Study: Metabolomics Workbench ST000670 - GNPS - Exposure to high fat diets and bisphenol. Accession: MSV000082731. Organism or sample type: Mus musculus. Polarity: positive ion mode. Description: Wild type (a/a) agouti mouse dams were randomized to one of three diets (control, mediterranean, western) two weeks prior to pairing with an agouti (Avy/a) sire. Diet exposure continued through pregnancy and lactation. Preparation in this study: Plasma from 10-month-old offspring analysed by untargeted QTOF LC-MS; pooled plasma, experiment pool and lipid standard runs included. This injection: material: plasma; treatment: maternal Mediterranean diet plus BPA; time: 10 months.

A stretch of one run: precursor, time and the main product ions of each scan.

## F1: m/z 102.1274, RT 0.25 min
over 25%: 60.0426. 5 to 25%: 60.0788.

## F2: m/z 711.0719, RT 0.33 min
over 25%: 338.0305 336.0334 444.0305 340.0272 446.0276. 5 to 25%: 499.0273 497.0310 391.0299 285.0297 283.0325.

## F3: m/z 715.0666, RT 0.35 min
over 25%: 340.0479 338.0507 448.0510 446.0542 342.0446 501.0543 499.0574. 5 to 25%: 715.0631 393.0504 285.0465.

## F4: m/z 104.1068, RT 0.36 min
over 25%: 60.0786 58.0636. 5 to 25%: 59.0717.

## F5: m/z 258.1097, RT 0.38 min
over 25%: 176.0644 258.1069 124.9991 104.1076 116.8876 137.9425. 5 to 25%: 148.9383 197.9578 136.9391 247.0706.

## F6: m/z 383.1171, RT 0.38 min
over 25%: 136.9401 300.9464 218.9431 284.9725 202.9691. 5 to 25%: 120.9662. up to 5%: 112.8957 284.8057.

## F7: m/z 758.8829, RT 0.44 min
over 25%: 316.9200 594.8795 496.8996 398.9262 758.8926 218.9434 692.8575 660.9012 480.9225 234.9170.

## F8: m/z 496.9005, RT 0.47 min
over 25%: 136.9404 316.9199 218.9423 480.9290 398.9258 176.8728 496.8959 234.9140 300.9456 444.9150.

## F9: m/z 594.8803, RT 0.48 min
over 25%: 579.3491 594.8748. 5 to 25%: 578.7988 316.9138 480.9237 300.9454 579.3024 453.1724 234.9166 579.2162.

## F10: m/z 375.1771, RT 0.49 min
over 25%: 277.0831 375.1774. 5 to 25%: 136.9395 277.1162. up to 5%: 112.8963 292.8808 250.9774.

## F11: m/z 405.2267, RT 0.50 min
over 25%: 388.1831 387.1800 105.0699. 5 to 25%: 121.0645 267.1225 106.0728 122.0685 268.1253 147.0661. up to 5%: 129.0552.

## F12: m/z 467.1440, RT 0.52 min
over 25%: 463.2661 467.1459 453.1665. 5 to 25%: 450.1529 394.0902 406.9557. up to 5%: 409.1649.

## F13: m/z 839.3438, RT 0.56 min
over 25%: 453.1673. 5 to 25%: 425.1364 839.3387.

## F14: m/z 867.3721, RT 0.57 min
over 25%: 453.1657. 5 to 25%: 454.5546 867.3651 454.7213 454.8806 454.0580 454.4098 455.0566 454.3801 454.2438.

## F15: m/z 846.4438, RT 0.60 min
over 25%: 415.2106 432.2372. 5 to 25%: 846.4398 119.0859 281.1387 135.0806. up to 5%: 295.1176 397.2013.

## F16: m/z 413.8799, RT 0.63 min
over 25%: 397.1996. 5 to 25%: 119.0851 397.2981.

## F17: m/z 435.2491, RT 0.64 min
over 25%: 418.2200 119.0852 120.0887 135.0800. 5 to 25%: 416.2162 136.0831 435.2458 415.2115 121.0917 283.1426.

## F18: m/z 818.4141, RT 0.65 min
over 25%: 415.2104 432.2364. 5 to 25%: 818.4197 387.1909 514.3160 119.0854 404.2123 281.1371. up to 5%: 514.1821 135.0802.

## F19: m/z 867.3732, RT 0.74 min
over 25%: 453.1660. 5 to 25%: 867.3687 454.5569 454.2444. up to 5%: 454.0579 454.7227 454.3819.

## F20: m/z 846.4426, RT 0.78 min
over 25%: 415.2121 432.2394. 5 to 25%: 846.4434 119.0863 281.1391.

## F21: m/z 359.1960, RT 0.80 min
over 25%: 359.1974 303.2318. 5 to 25%: 285.2197 145.1018 341.2112 341.1789 201.1280. up to 5%: 159.1157 267.2120 183.1155.

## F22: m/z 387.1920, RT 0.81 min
over 25%: 387.1945 370.1862 331.1313 314.1233 175.0149. 5 to 25%: 313.1203 275.0682 359.1982 83.0494 231.0786.

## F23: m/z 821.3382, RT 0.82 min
over 25%: 453.1679. 5 to 25%: 407.1388 821.3443 437.1940. up to 5%: 407.1824.

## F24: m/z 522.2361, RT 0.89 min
over 25%: 449.1490 393.0864. 5 to 25%: 522.2377 337.0240 415.2114. up to 5%: 260.9923.

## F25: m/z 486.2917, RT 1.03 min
over 25%: 460.2684 415.2101 486.2919. 5 to 25%: 88.1129 281.1384 135.0793 119.0843 469.2602. up to 5%: 425.2293.

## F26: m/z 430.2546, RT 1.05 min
over 25%: 133.0643 341.0928 358.2061 331.2616 251.1259. 5 to 25%: 314.1453 292.9795 385.1927 413.1969 313.1478.

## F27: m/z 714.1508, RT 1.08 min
over 25%: 672.1411 714.1526 518.3236. 5 to 25%: 610.1418 184.0728 500.3147. up to 5%: 654.1298 690.1432 537.1113.

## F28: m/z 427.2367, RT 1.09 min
over 25%: 313.1198 215.1416 427.2324 59.0636 369.1810 321.2379 386.2108 159.0812 173.1324. 5 to 25%: 219.1378.

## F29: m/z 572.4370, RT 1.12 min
over 25%: 184.0734 568.3379 572.4353. 5 to 25%: 555.4083 550.3298. up to 5%: 125.0005.

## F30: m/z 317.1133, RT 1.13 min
over 25%: 317.1174 300.2649 246.2305. 5 to 25%: 254.2639 282.2480 264.2377 133.1097 152.1520 148.1190 155.1251.

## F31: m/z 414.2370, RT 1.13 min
over 25%: 397.2004 398.3265 263.1282. 5 to 25%: 119.0853 135.0805 398.2052 207.1008 133.0643 414.2418. up to 5%: 199.1114.

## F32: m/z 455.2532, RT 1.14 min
over 25%: 397.2017 263.1267. 5 to 25%: 398.3249 59.0627 207.1001 455.2556 398.2061 135.0797 133.0650. up to 5%: 157.0995.

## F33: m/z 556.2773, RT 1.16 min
over 25%: 184.0742. 5 to 25%: 544.3412 556.2786 125.0007 526.3268. up to 5%: 497.2071.

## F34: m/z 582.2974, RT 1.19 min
over 25%: 582.2938 542.3184. 5 to 25%: 523.2198 483.2445. up to 5%: 337.2726 162.9547 532.2769 525.1772 146.9815 104.1064.

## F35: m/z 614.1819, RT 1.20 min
over 25%: 606.2917 614.1793 547.2180. 5 to 25%: 590.3176 531.2464 555.1633.

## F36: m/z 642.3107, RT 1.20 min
over 25%: 642.3040 614.1780 606.2958. 5 to 25%: 582.2842 555.1653 547.2178 526.2615 343.1939. up to 5%: 531.2418 590.3160.

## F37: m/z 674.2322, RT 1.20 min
over 25%: 614.1780 642.3035 616.1727. 5 to 25%: 582.2830 674.2264 606.2953. up to 5%: 526.2551 343.1946 555.1659 614.2687.

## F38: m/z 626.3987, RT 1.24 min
over 25%: 568.3383 544.3387 184.0724. 5 to 25%: 626.3943 550.3262. up to 5%: 526.3269 566.3129 602.3961 104.1069.

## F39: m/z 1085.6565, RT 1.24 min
over 25%: 1063.6716 1085.6554. 5 to 25%: 544.3400 520.3382 566.3214. up to 5%: 542.3215 184.0730.

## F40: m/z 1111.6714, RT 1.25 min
over 25%: 1111.6680. 5 to 25%: 1087.6693 544.3391 568.3397. up to 5%: 184.0727 520.3336 526.3279 1108.1029 647.4365.

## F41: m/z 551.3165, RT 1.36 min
over 25%: 542.3186 483.2469 551.3134. 5 to 25%: 104.1073 502.3260 526.3286 337.2727 343.1937 497.1994 492.2757.

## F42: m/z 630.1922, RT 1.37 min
over 25%: 630.1899. 5 to 25%: 551.3132 618.1808 618.3075 571.1741 557.1651. up to 5%: 559.1639 558.2902 542.2883 498.1489.

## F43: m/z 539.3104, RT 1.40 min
over 25%: 526.2927 385.2735. 5 to 25%: 502.3312 539.3155 508.2830 473.1960 104.1073 337.2067 502.2624 467.2736.

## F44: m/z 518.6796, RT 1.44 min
over 25%: 459.2491 313.2738 146.9815. 5 to 25%: 508.3378. up to 5%: 184.0733.

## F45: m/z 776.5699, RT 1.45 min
over 25%: 776.5732. 5 to 25%: 558.2953 591.3574. up to 5%: 499.2216 133.0855 177.1113 759.5494 616.1746 547.3355 617.1769.

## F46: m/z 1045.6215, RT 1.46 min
over 25%: 776.5703 544.3383 1045.6259. 5 to 25%: 591.3574 520.3396 616.1760. up to 5%: 568.3408 542.3195 543.3224 558.2984.

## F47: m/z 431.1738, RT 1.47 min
over 25%: 431.1750. 5 to 25%: 375.1140 147.1159 223.0521 389.2726. up to 5%: 319.0515 305.2202 347.2293 243.0184 57.0732.

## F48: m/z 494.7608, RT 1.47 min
over 25%: 184.0717 431.1725. 5 to 25%: 124.9989 104.1073 454.1552 223.0517 431.2812 184.0923 311.2567 335.1749.

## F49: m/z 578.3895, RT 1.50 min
over 25%: 520.3389 518.3207 570.3535 184.0733. 5 to 25%: 459.2478 552.3392 313.2730. up to 5%: 502.3277 146.9812 561.2774.

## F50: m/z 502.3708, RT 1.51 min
over 25%: 361.2740 484.2822 443.2733 485.3466. 5 to 25%: 313.2732 359.2053 330.2784 291.2316 319.2793 287.2376.

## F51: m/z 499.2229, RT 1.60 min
over 25%: 184.0732 185.0767 186.0773 480.3358. 5 to 25%: 481.3367 104.1074 187.0793 125.0000 315.2773 105.1110.

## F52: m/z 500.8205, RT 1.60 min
over 25%: 498.3437 184.0732 186.0781 185.0760 481.3355. 5 to 25%: 480.3339 187.0808 496.3364 443.2729 316.2841.

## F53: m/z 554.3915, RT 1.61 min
over 25%: 496.3403. 5 to 25%: 184.0729 533.3436 554.3936 478.3291.

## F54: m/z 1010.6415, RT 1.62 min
over 25%: 991.6717 496.3389. 5 to 25%: 1010.6477 478.3293. up to 5%: 184.0727.

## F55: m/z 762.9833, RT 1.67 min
over 25%: 570.3555 762.9816 184.0733. 5 to 25%: 552.3454 104.1073 478.3295 515.3132. up to 5%: 496.3411 534.2953 616.1755.

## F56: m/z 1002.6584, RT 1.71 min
over 25%: 1002.6593 991.6700. 5 to 25%: 496.3394 518.3209 992.6733. up to 5%: 522.3547 523.3577.

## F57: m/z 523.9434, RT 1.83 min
over 25%: 184.0735 505.3480 185.0765. 5 to 25%: 104.1077 426.3581 506.3509 124.9997 186.0779 105.1104. up to 5%: 86.0975.

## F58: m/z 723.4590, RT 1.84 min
over 25%: 723.4664 485.2648. 5 to 25%: 544.3378 339.2904. up to 5%: 146.9817 441.2381.

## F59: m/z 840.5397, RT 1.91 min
over 25%: 840.5431 614.4835. 5 to 25%: 415.2540. up to 5%: 560.3037 614.1830 504.2748 133.0862 555.1671 544.3364 177.1121.

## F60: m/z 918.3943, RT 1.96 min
over 25%: 918.4000 656.1699. 5 to 25%: 635.4142. up to 5%: 594.1699 510.3547 638.1588 521.1388.
